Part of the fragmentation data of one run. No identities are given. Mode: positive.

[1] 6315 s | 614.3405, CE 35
523.977 53
525.245 32
529.185 14
541.574 49
550.101 15
551.927 19
552.835 15
557.664 16
568.905 24
569.822 34
570.585 15
572.771 78
573.774 41
577.553 41
578.205 16
581.044 14
584.026 31
584.857 14
586.047 30
590.483 18
593.714 41
594.458 31
595.553 98
596.449 100
598.845 17
602.748 44
604.693 41
605.425 19

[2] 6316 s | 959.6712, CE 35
518.903 14
543.435 42
766.188 61
828.652 73
858.877 18
870.638 26
871.279 12
877.263 22
896.962 64
912.584 73
916.507 68
931.419 100
932.717 88
941.562 54
944.933 100

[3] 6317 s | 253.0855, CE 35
129.092 5
132.998 6
145.057 7
151.047 51
152.148 5
197.147 7
209.017 16
210.101 7
211.172 11
211.927 41
212.860 7
223.127 5
224.184 11
225.049 47
226.099 11
234.893 100
235.890 6
238.134 10
239.147 4

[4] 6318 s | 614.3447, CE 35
450.338 16
478.919 14
507.876 21
513.536 10
522.711 8
523.808 77
541.499 45
542.299 10
551.193 22
552.544 44
553.951 11
567.792 17
568.710 12
569.660 16
572.746 60
573.804 15
581.758 31
586.798 19
591.204 40
593.774 100
594.526 16
595.750 96
596.806 61
598.836 12
599.857 25
600.627 20
602.047 10
605.627 22

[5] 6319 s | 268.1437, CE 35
182.103 4
212.133 100
249.873 40
252.058 7

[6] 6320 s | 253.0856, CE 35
128.969 14
133.107 6
151.003 48
168.946 7
185.148 7
197.070 10
206.969 6
209.102 21
211.227 7
212.016 27
224.080 12
225.136 38
234.976 100
235.839 11
238.124 20

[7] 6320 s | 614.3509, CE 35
444.284 9
498.947 9
522.862 34
523.908 40
537.978 12
539.376 10
540.021 22
541.766 39
543.571 13
554.583 18
568.751 8
569.998 20
570.842 8
571.844 16
572.802 9
577.320 12
583.389 12
588.607 25
590.455 10
591.594 68
593.715 8
595.786 100
596.681 46
599.071 10
602.698 78
603.733 14
604.834 8
605.958 18

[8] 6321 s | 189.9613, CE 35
162.078 5
171.866 100

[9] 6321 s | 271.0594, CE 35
153.013 25
183.070 4
211.089 4
214.171 11
214.964 4
225.033 8
226.807 4
228.084 5
229.039 19
229.984 35
230.898 12
238.910 6
239.880 18
242.845 31
243.891 4
252.867 100
258.997 4
261.245 10
262.290 15

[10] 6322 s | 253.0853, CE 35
151.012 41
151.977 5
169.073 7
197.111 5
207.009 8
208.966 26
210.196 7
212.009 25
224.000 7
225.096 44
226.124 6
234.872 100
235.780 8
238.218 8
243.935 14

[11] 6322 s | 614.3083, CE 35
191.087 13
480.063 26
516.199 36
521.723 10
523.831 63
524.881 10
526.534 21
541.810 12
542.978 9
550.858 19
552.927 20
553.776 34
567.090 24
568.628 32
569.778 34
570.823 18
573.017 25
577.839 12
584.822 13
585.524 10
586.794 35
591.872 24
593.426 21
595.869 100
599.538 54
601.460 25
602.376 59
605.829 32

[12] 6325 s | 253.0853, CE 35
133.086 9
150.952 47
179.014 4
197.210 5
207.052 7
209.039 20
210.128 9
211.122 6
211.957 4
225.126 49
226.153 5
234.887 100
235.911 6
238.216 15

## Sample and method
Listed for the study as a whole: Petroselinum crispum, blank sample
Mass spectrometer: LTQ-FT (Thermo Fisher Scientific)
Run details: treatment: cultivation shelf grown, 34S labeled; tissue: root; cultivar: Paramount; organism: Petroselinum crispum
Project: LC-MS analysis of parsley
